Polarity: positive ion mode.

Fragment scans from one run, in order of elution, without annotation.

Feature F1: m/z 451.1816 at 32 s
115.0983: 66
116.0311: 57
139.0346: 63
141.0529: 46
153.0639: 48
159.0826: 74
166.0795: 66
167.1097: 61
174.0881: 55
177.0828: 50
197.0927: 50
220.1057: 46
221.0440: 52
227.1204: 53
228.1127: 105
230.0802: 107
231.0483: 53
231.0836: 87
236.1230: 57
257.0488: 48
267.0670: 72
267.1602: 52
269.1394: 122
271.1192: 1000
272.1158: 179
278.1153: 78
289.1292: 85
294.1741: 57
296.0995: 55
319.1375: 50
345.1161: 70
355.1782: 55
394.1023: 61
449.0576: 68
449.1520: 74
451.1844: 541

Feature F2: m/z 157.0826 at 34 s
87.0468: 34
93.0685: 35
96.0505: 40
97.0272: 79
97.0611: 59
99.0414: 63
110.0732: 40
111.0437: 31
113.0582: 27
115.0779: 59
138.0078: 31
138.1068: 32
139.0393: 90
139.0717: 58
157.0830: 1000

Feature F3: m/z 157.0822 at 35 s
81.0723: 29
82.0675: 39
84.0232: 47
97.0263: 154
97.0662: 144
98.0627: 28
99.0455: 160
104.0959: 50
111.0445: 96
111.0639: 37
112.0404: 32
113.0608: 70
116.9877: 36
121.0299: 32
124.0470: 28
129.0577: 41
137.0556: 45
138.0350: 42
138.0888: 70
139.0363: 96
139.0690: 41
139.1116: 37
141.0581: 34
141.0894: 45
145.0750: 32
146.0365: 36
155.0468: 42
157.0831: 1000

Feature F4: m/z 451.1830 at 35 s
85.0255: 45
121.0401: 42
137.0209: 70
137.0582: 45
138.1267: 42
157.0939: 43
159.0668: 42
164.9962: 40
172.0606: 61
174.0856: 57
185.0623: 82
192.0493: 54
196.1357: 49
201.0677: 50
209.0342: 66
213.0756: 82
215.0289: 56
223.1411: 54
226.1018: 94
227.0934: 40
228.1071: 77
230.0811: 52
231.0770: 73
234.0720: 47
237.0872: 50
267.0559: 52
269.1087: 40
271.1177: 1000
272.1255: 163
277.1163: 87
279.0811: 42
280.0753: 40
289.1155: 52
290.1417: 111
396.1185: 49
451.1871: 264

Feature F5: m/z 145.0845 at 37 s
85.0291: 84
85.0641: 81
99.0393: 52
99.0822: 197
100.0690: 113
101.0160: 90
102.0563: 61
104.0098: 165
105.0359: 71
109.0627: 100
113.0573: 74
123.0196: 100
126.8456: 61
127.0382: 52
127.0744: 1000
127.1108: 119
128.0788: 110
131.0713: 71
131.9631: 94

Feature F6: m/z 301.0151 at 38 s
108.0686: 77
110.0622: 35
111.0456: 36
117.0513: 26
156.0100: 24
157.0840: 89
158.0699: 57
159.1171: 28
162.0808: 25
166.0852: 24
170.0140: 27
181.0983: 24
184.0694: 37
185.0846: 200
186.0891: 412
187.0909: 40
188.0698: 31
202.0116: 28
203.0169: 28
204.0307: 103
207.1369: 30
219.0450: 42
221.0156: 26
221.0587: 1000
222.0630: 179
223.0551: 211
231.0268: 26
240.1470: 33
248.1377: 26
253.1009: 28
255.0834: 28
265.1235: 44
267.1928: 27
272.1013: 36
299.1055: 41
301.0187: 106

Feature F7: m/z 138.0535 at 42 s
93.0687: 51
94.0362: 57
97.0652: 48
109.0279: 48
109.0513: 70
109.0685: 29
110.0606: 66
121.0401: 50
122.0231: 70
135.0313: 68
138.0539: 1000

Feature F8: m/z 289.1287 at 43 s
84.0831: 26
87.0503: 34
90.0665: 27
104.1076: 27
123.0783: 22
138.0557: 22
146.0613: 21
152.0832: 25
153.1345: 31
156.0787: 39
157.0464: 28
159.0724: 45
174.0894: 50
183.0974: 25
184.0691: 35
185.0621: 90
185.0850: 21
186.0643: 21
190.1052: 22
199.0864: 25
210.0531: 24
212.0712: 240
213.0734: 22
220.0615: 31
225.0880: 26
230.0808: 410
230.1288: 22
231.0828: 89
242.0579: 25
244.1544: 22
253.1379: 41
255.0984: 23
257.1354: 28
270.1719: 32
275.0706: 28
289.1310: 1000

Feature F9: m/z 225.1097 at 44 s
85.0686: 46
97.0641: 48
98.9841: 37
109.0500: 31
109.0621: 30
119.0503: 30
119.0726: 42
123.0418: 39
127.0783: 34
131.0497: 31
136.9358: 56
136.9927: 34
138.9957: 34
141.1255: 39
144.0009: 37
154.9464: 52
156.0680: 35
160.0619: 30
164.0730: 38
165.1211: 34
169.0515: 30
178.0846: 32
179.0703: 30
180.0672: 34
181.0823: 37
187.0859: 31
188.0958: 38
191.1172: 42
196.0937: 31
200.9892: 39
206.0802: 32
206.1180: 45
207.1473: 76
208.0346: 32
208.1432: 37
225.1100: 1000

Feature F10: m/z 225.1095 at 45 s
93.0346: 56
107.0847: 66
108.0333: 89
109.1016: 92
113.0595: 92
119.0689: 69
122.0945: 135
124.1114: 53
136.0772: 194
137.0249: 62
144.0568: 76
148.0679: 79
149.0940: 109
155.0636: 66
155.1189: 76
159.0033: 95
162.0554: 92
167.0937: 118
167.1148: 66
178.0804: 89
178.0957: 181
179.0029: 56
181.0397: 95
181.0732: 161
187.0742: 95
204.0552: 76
225.1101: 1000

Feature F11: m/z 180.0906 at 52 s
83.0487: 25
96.9895: 26
100.0334: 31
105.0677: 36
108.0877: 30
108.9988: 38
116.9784: 20
120.0774: 32
121.0985: 23
123.0472: 24
125.0597: 24
125.0995: 51
126.0487: 69
126.0961: 27
127.0052: 30
127.1020: 31
128.9866: 20
129.0244: 25
134.0292: 32
135.0510: 26
138.0423: 21
142.0666: 31
143.0063: 26
143.1024: 64
144.0607: 39
152.0412: 27
152.1051: 31
153.0465: 25
155.0360: 28
155.0700: 36
162.0807: 201
164.0684: 49
165.0445: 39
171.0317: 25
171.0859: 1000
180.0882: 159

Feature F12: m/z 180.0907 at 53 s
81.0699: 116
85.0615: 50
89.0566: 48
91.0310: 43
93.0734: 41
97.1005: 47
100.0349: 53
117.0467: 43
121.0891: 43
124.9880: 31
125.0947: 33
126.1074: 50
133.0247: 52
135.0322: 55
135.0566: 40
136.9899: 31
138.9678: 36
139.0486: 34
143.0712: 38
144.0613: 57
152.0313: 31
155.0417: 65
156.0866: 38
158.0797: 33
159.0906: 65
162.0786: 233
162.1066: 34
170.0788: 76
171.0852: 1000
172.0599: 36
173.0356: 45
173.8894: 53
180.0917: 436

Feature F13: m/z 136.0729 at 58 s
89.0576: 109
106.0376: 103
117.0220: 69
121.0898: 206
124.0267: 86
136.0730: 1000

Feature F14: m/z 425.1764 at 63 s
116.0256: 69
129.1027: 62
153.1196: 98
159.1012: 69
166.1472: 80
174.1503: 85
179.0432: 72
179.0812: 69
181.0835: 75
201.1043: 69
203.0646: 64
220.0560: 80
225.0746: 62
225.1102: 116
227.0650: 75
227.1291: 64
239.0861: 67
249.1060: 80
263.0356: 67
265.1194: 69
265.1500: 62
267.0853: 103
267.1190: 98
267.1610: 100
269.1008: 108
269.1389: 95
277.1566: 75
283.1548: 62
289.0245: 64
291.0949: 75
299.1216: 72
324.0853: 95
331.1114: 64
331.9970: 64
365.0519: 77
425.1794: 1000

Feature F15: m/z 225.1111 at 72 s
80.0448: 60
83.0467: 35
95.0514: 32
103.9116: 58
109.0956: 37
111.0443: 44
114.0920: 35
119.0889: 35
123.0846: 58
126.0629: 39
128.0633: 53
130.0822: 47
133.0325: 42
136.9275: 35
137.0559: 114
138.0569: 30
139.0751: 37
139.1036: 44
147.0787: 51
151.0750: 56
151.1145: 32
161.1037: 56
161.1328: 44
163.0834: 51
164.0994: 44
165.0538: 39
167.1061: 42
181.1088: 32
189.0917: 46
193.0475: 47
193.0826: 65
195.0777: 46
206.0451: 40
208.1341: 32
209.1505: 56
225.1101: 1000

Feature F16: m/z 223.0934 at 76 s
84.9689: 22
96.0758: 31
122.0902: 24
125.0957: 40
128.0921: 15
131.0787: 20
132.0791: 28
133.1159: 22
149.0941: 24
149.9751: 26
150.1291: 21
159.1009: 22
167.0709: 21
176.0682: 18
187.1028: 28
191.1216: 36
194.1204: 27
195.0638: 46
204.1337: 16
205.1113: 53
206.0657: 30
207.1075: 39
208.1011: 21
215.0605: 18
221.0796: 20
223.0958: 1000

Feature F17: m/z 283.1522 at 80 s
103.0785: 128
111.0823: 104
113.0248: 62
134.9931: 86
149.0960: 65
150.0511: 83
154.9484: 62
156.0768: 60
159.0730: 83
162.0281: 98
166.0473: 57
167.0707: 62
168.0669: 80
177.0258: 68
179.0821: 101
189.1289: 62
192.0718: 65
204.0903: 77
208.0405: 80
219.1356: 68
221.1010: 101
222.0844: 62
223.0838: 107
224.0916: 143
239.0669: 113
240.9810: 65
244.0788: 60
247.1248: 65
251.0805: 104
264.0805: 74
264.1501: 62
266.1019: 62
269.0333: 60
269.0748: 68
281.1025: 71
283.1508: 1000

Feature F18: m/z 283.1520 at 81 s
82.0680: 98
84.0801: 64
111.0479: 66
121.0395: 48
121.0611: 64
141.0962: 96
152.0342: 98
162.0602: 69
163.0635: 61
165.0203: 56
167.0527: 45
167.0689: 50
176.0714: 119
183.1164: 50
184.1311: 61
189.0909: 85
194.1121: 56
220.1730: 85
221.1006: 101
223.0248: 48
223.0982: 48
238.1632: 58
239.0574: 53
242.0526: 50
243.0027: 80
244.0632: 48
247.1824: 77
249.1596: 74
257.0634: 56
263.1197: 85
264.0905: 64
264.1687: 61
265.1142: 154
265.1397: 82
281.1016: 56
283.1504: 1000

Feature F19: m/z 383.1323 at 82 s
110.0707: 47
121.0615: 57
123.0464: 45
124.0835: 72
144.1092: 55
156.0077: 62
181.0882: 55
183.0742: 75
183.1010: 416
190.0939: 52
193.0597: 117
202.1071: 75
205.0206: 50
207.0887: 75
209.0470: 57
213.0555: 67
220.0702: 67
223.0948: 749
224.0999: 167
233.1176: 85
241.0999: 55
243.0714: 70
253.0261: 52
271.1234: 52
273.0418: 55
312.0669: 52
317.1212: 52
327.1140: 47
328.1032: 50
330.6551: 92
364.1328: 45
366.1726: 52
367.1164: 52
367.2396: 60
381.1989: 57
383.1332: 1000

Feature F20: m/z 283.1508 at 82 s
84.0869: 38
91.0530: 45
99.0416: 58
112.0403: 74
122.0718: 67
131.0864: 56
137.1038: 51
138.0532: 62
146.0656: 67
153.0859: 58
154.0566: 60
157.9632: 56
167.0332: 65
186.9808: 45
197.0425: 58
197.0786: 69
201.1257: 42
202.1063: 49
219.1402: 42
222.0852: 51
223.0247: 45
239.0642: 38
239.1329: 45
242.0762: 112
243.0479: 40
257.0723: 38
264.1560: 42
265.1393: 42
266.0969: 47
266.1663: 58
269.1836: 51
273.0589: 51
281.1364: 83
283.1495: 1000

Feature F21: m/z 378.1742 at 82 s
114.0642: 100
120.0468: 63
133.0886: 66
144.0602: 70
152.0004: 66
153.0537: 93
156.1015: 63
176.0834: 73
181.0843: 1000
182.0909: 80
183.1007: 103
189.0499: 73
195.1232: 86
199.0962: 452
200.1090: 66
218.0832: 70
220.0866: 76
223.1012: 120
225.0997: 80
229.0760: 100
235.0987: 70
236.0290: 63
240.0767: 60
243.0496: 103
254.0317: 66
261.0633: 100
262.0798: 66
265.0868: 73
269.0689: 70
273.0552: 80
304.0878: 83
331.1242: 66
348.1156: 56
360.1415: 60
364.3016: 63
376.1549: 66

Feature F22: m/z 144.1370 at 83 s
83.0459: 61
86.0953: 77
93.9881: 94
97.0662: 91
97.1024: 71
107.0834: 88
108.0865: 67
109.1024: 57
114.0912: 64
123.0798: 61
125.0910: 175
126.0270: 108
126.1277: 178
131.9585: 54
144.1375: 1000

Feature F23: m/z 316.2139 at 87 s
87.0425: 94
99.0433: 71
116.0683: 59
127.0780: 66
131.0972: 64
139.1129: 64
144.0661: 86
148.0837: 56
149.0570: 56
151.1118: 53
153.1062: 66
157.0832: 150
159.0635: 183
165.0888: 59
175.0944: 226
185.1025: 66
189.0920: 53
209.0956: 81
216.1256: 290
218.0835: 53
227.0688: 76
227.9970: 53
257.2463: 56
260.1493: 61
263.1514: 191
270.1228: 76
271.0089: 56
279.0735: 86
279.1279: 59
281.1042: 79
281.1445: 61
283.1722: 66
286.1317: 89
296.1924: 61
298.2085: 59
316.2125: 1000

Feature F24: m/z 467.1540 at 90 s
124.9891: 73
134.0517: 59
139.0081: 103
139.0344: 68
151.0713: 63
154.1169: 66
157.0812: 75
162.0790: 73
167.0873: 70
176.1104: 77
179.0743: 117
211.1014: 59
215.1111: 59
223.0964: 237
224.0936: 77
225.1117: 70
231.0937: 82
237.1132: 73
255.0675: 70
258.1109: 63
260.1104: 77
265.1172: 211
267.0850: 124
267.1218: 113
267.1554: 75
269.1335: 66
274.1431: 70
281.1170: 87
283.1485: 89
284.1195: 75
304.0905: 146
355.0620: 68
444.2567: 70
450.1454: 75
457.0783: 61
467.1520: 1000

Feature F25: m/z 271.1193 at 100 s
99.0453: 30
115.0864: 30
128.0641: 19
129.0619: 29
139.0531: 24
153.0736: 33
156.0812: 50
157.0907: 18
167.0864: 20
169.0646: 68
170.0612: 27
179.0921: 21
181.0669: 31
182.0598: 36
184.0804: 17
186.0659: 18
186.0923: 111
189.0997: 30
209.0615: 34
210.0653: 29
211.0879: 16
212.0706: 64
218.0921: 16
225.1588: 29
226.1029: 44
226.1590: 30
228.1108: 220
229.0939: 32
229.1182: 29
252.1213: 22
253.1032: 22
253.1522: 28
253.1777: 22
255.1036: 24
263.0953: 25
271.1186: 1000

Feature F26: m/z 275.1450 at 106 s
95.0602: 31
95.0832: 37
101.0595: 37
115.0735: 30
116.0357: 33
135.0805: 30
152.0611: 71
153.0648: 27
154.0770: 43
161.0845: 36
162.0288: 33
167.1446: 40
169.0541: 43
172.1225: 24
175.1074: 40
179.0996: 30
192.0813: 34
193.1098: 27
195.1005: 58
199.0381: 26
201.0366: 34
203.1067: 33
205.1255: 36
214.1343: 28
216.0746: 30
217.0459: 37
218.1300: 26
223.1340: 28
228.1581: 40
232.1167: 26
234.0759: 41
238.1659: 60
239.1684: 31
258.0796: 26
273.1572: 31
275.1477: 1000

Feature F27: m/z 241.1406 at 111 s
97.0281: 37
97.0652: 50
99.0435: 37
107.0078: 58
120.0771: 38
121.1008: 43
124.0814: 37
133.0359: 52
134.0466: 35
136.0869: 43
139.0772: 45
139.1222: 57
143.0755: 43
149.0990: 60
152.0490: 40
153.0919: 37
156.0907: 53
162.1278: 38
163.1108: 35
164.0657: 35
165.1248: 80
166.0953: 35
167.1097: 35
168.9518: 38
169.0538: 40
178.0755: 35
179.1100: 63
180.0966: 43
180.1614: 35
181.0486: 37
185.0712: 47
190.0505: 96
211.0654: 35
224.0978: 58
225.1494: 112
241.1426: 1000

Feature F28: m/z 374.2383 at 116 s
89.0587: 265
101.0573: 52
102.0580: 26
107.0700: 38
131.0697: 29
133.0847: 226
134.0899: 36
145.0826: 78
151.0379: 27
169.0880: 45
177.0486: 27
177.1138: 70
185.0971: 42
189.0546: 27
195.1208: 70
205.0907: 26
209.0817: 27
221.1383: 35
233.1402: 29
239.1413: 29
243.0595: 35
251.1514: 33
261.0612: 36
272.0989: 27
272.1515: 35
283.1552: 26
295.1776: 28
309.0652: 29
313.1861: 61
321.1795: 31
333.9641: 33
355.1986: 27
356.1911: 29
357.1007: 27
357.2110: 1000
358.2161: 218

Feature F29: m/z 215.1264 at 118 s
81.0685: 70
95.0463: 34
117.0678: 60
121.0993: 51
126.1225: 40
135.0858: 47
137.0937: 36
139.0722: 109
140.0732: 36
145.1063: 36
146.0409: 104
147.0737: 40
152.1171: 45
155.1104: 38
164.0786: 57
166.0598: 62
167.0680: 74
168.0728: 160
174.9908: 55
179.1073: 130
180.1374: 102
181.0880: 153
181.1255: 43
183.0927: 36
187.0402: 49
187.0657: 64
191.0576: 38
195.1022: 38
196.1052: 274
197.1139: 81
198.1503: 96
199.0483: 70
199.1325: 38
204.0704: 57
207.0744: 51
215.1243: 1000

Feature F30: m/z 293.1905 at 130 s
81.0704: 32
81.0806: 32
84.0782: 22
99.0848: 27
102.0893: 158
105.0670: 23
123.1172: 167
127.0769: 42
133.0747: 28
145.0498: 49
151.1198: 27
155.0733: 27
162.0660: 32
165.0399: 23
165.0898: 38
167.0767: 27
168.0989: 31
169.0577: 24
169.0875: 27
173.1270: 33
174.1337: 26
193.1389: 285
194.1435: 27
202.1057: 226
203.0648: 22
203.1079: 22
206.1374: 26
227.0558: 32
228.1164: 37
240.0933: 22
252.0906: 46
261.0488: 38
267.0659: 33
275.1419: 25
276.2025: 39
293.1904: 1000

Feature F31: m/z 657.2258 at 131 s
156.0109: 304
157.0127: 35
158.0052: 25
207.1373: 58
225.1475: 23
271.0314: 1000
272.0347: 117
273.0264: 83

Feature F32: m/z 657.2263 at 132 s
156.0114: 264
157.0119: 21
207.1394: 53
271.0317: 1000
272.0332: 141
273.0275: 85
273.0592: 21

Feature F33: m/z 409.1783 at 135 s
78.0342: 30
81.0323: 48
106.0280: 39
109.0288: 26
110.0277: 27
123.0811: 33
124.0375: 137
125.0609: 27
125.0923: 30
138.0566: 32
167.0664: 32
181.0509: 29
181.1203: 37
205.0891: 34
217.1533: 28
235.0772: 28
245.0432: 34
245.1594: 41
250.0705: 102
257.0633: 27
262.1329: 33
268.0869: 89
277.0940: 33
280.0552: 31
284.0378: 34
285.0165: 29
290.1263: 29
301.1217: 38
318.0363: 27
329.6661: 31
331.1282: 27
333.1906: 29
349.1827: 127
350.1927: 64
407.1180: 34
407.1876: 1000

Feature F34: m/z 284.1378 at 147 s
85.1054: 21
92.0484: 49
95.0843: 30
99.0381: 23
108.0451: 139
123.0775: 22
130.0157: 45
145.0254: 21
145.0491: 41
153.0902: 59
156.0110: 1000
157.0117: 62
158.0044: 23
167.0696: 21
187.0819: 32
196.0846: 182
202.1052: 34
205.0910: 36
211.1006: 37
223.1275: 32
253.0828: 21
265.1442: 37
265.1696: 42
267.1630: 21

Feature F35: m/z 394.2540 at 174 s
89.0605: 691
99.0454: 111
101.0606: 185
133.0863: 855
145.0869: 129
170.1059: 79
177.1121: 367
178.1143: 67
189.1118: 65
192.1194: 63
211.1002: 61
214.1319: 83
216.1221: 83
236.1441: 165
251.0795: 62
251.1268: 63
255.1192: 66
258.1585: 240
261.1299: 80
280.1704: 70
299.1437: 75
305.1568: 102
333.2060: 120
339.1908: 64
349.1857: 117
355.2154: 156
355.7161: 75
374.1900: 140
377.2289: 1000
377.7271: 377
378.2257: 125
378.2567: 67
385.7463: 104
388.2242: 221
388.7160: 104
392.2008: 70

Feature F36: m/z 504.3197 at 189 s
87.0427: 120
89.0594: 855
101.0582: 139
133.0850: 1000
134.0891: 87
145.0825: 83
177.1117: 457
210.1152: 70
221.1372: 166
236.1430: 96
239.1481: 80
247.1342: 71
258.1539: 89
265.1643: 85
269.1467: 94
313.1750: 63
327.2009: 60
349.1818: 67
371.2301: 77
393.2086: 104
401.2231: 59
437.2371: 103
443.2688: 92
449.2372: 72
465.2862: 69
476.3033: 61
481.2614: 149
487.2940: 664
487.7965: 418
488.2982: 92
493.2623: 91
495.8081: 535
496.3088: 304
498.2831: 755
498.7855: 188
499.2872: 61

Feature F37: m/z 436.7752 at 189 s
80.0556: 50
87.0434: 48
89.0591: 994
102.0670: 111
111.0753: 48
124.0810: 77
133.0864: 1000
144.0770: 92
146.0949: 125
155.1013: 243
166.0905: 111
167.0696: 60
177.1111: 988
178.1123: 48
179.1079: 50
188.1028: 103
195.0804: 57
199.1260: 420
210.1190: 66
213.0902: 291
214.0909: 75
221.1384: 496
243.1531: 179
254.1392: 65
255.1041: 349
256.1039: 71
265.1602: 106
276.1584: 56
309.1913: 82
311.2076: 48
353.2171: 91
356.1484: 51
399.2489: 44
428.2608: 138
428.7645: 50
435.2411: 174

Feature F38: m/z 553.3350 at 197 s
87.0434: 124
89.0589: 744
90.0629: 52
101.0604: 166
131.0757: 52
133.0847: 1000
134.0873: 111
145.0865: 104
153.0967: 46
155.0977: 73
161.0975: 62
177.1127: 533
178.1148: 122
189.1108: 66
192.1156: 50
195.1258: 64
205.1240: 55
214.1292: 49
221.1372: 214
222.1420: 47
233.1351: 58
236.1443: 58
239.1508: 67
258.1566: 63
265.1629: 160
327.2018: 76
353.2160: 54
371.2300: 77
383.2244: 44
531.3167: 57
550.3002: 58
550.7988: 44
551.2033: 65
551.2653: 58
551.3154: 112
553.3340: 195

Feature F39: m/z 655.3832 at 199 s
89.0589: 391
99.0421: 64
133.0623: 53
133.0849: 421
137.0530: 66
155.0698: 100
177.1134: 360
187.0877: 48
195.1155: 51
201.1127: 53
239.1524: 66
283.1755: 51
287.1453: 50
303.1851: 69
327.2010: 106
331.1795: 106
340.1555: 53
341.1581: 64
343.1700: 124
394.2144: 48
411.1889: 68
419.2170: 60
459.2805: 58
460.2929: 49
463.2479: 62
503.2930: 48
592.3435: 49
644.3623: 97
644.8702: 123
645.3700: 60
652.3173: 70
652.3566: 92
652.8484: 79
653.3384: 155
653.3751: 182
655.3889: 1000

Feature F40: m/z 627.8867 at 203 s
89.0598: 707
99.0432: 66
133.0844: 1000
134.0885: 73
151.0397: 127
177.1113: 527
184.0711: 63
192.1168: 68
197.0761: 66
215.1319: 68
221.1368: 136
225.0860: 66
258.1568: 71
283.1689: 86
301.1200: 108
324.1992: 110
327.2041: 138
334.2051: 64
346.2210: 64
357.1690: 84
379.1436: 67
481.2632: 133
537.2885: 71
569.3173: 67
610.3424: 68
613.3344: 95
619.3715: 264
619.8720: 310
624.0422: 89
624.3307: 200
625.0407: 90
625.3346: 178
625.3815: 170
626.2498: 66
626.3275: 173
627.8901: 208
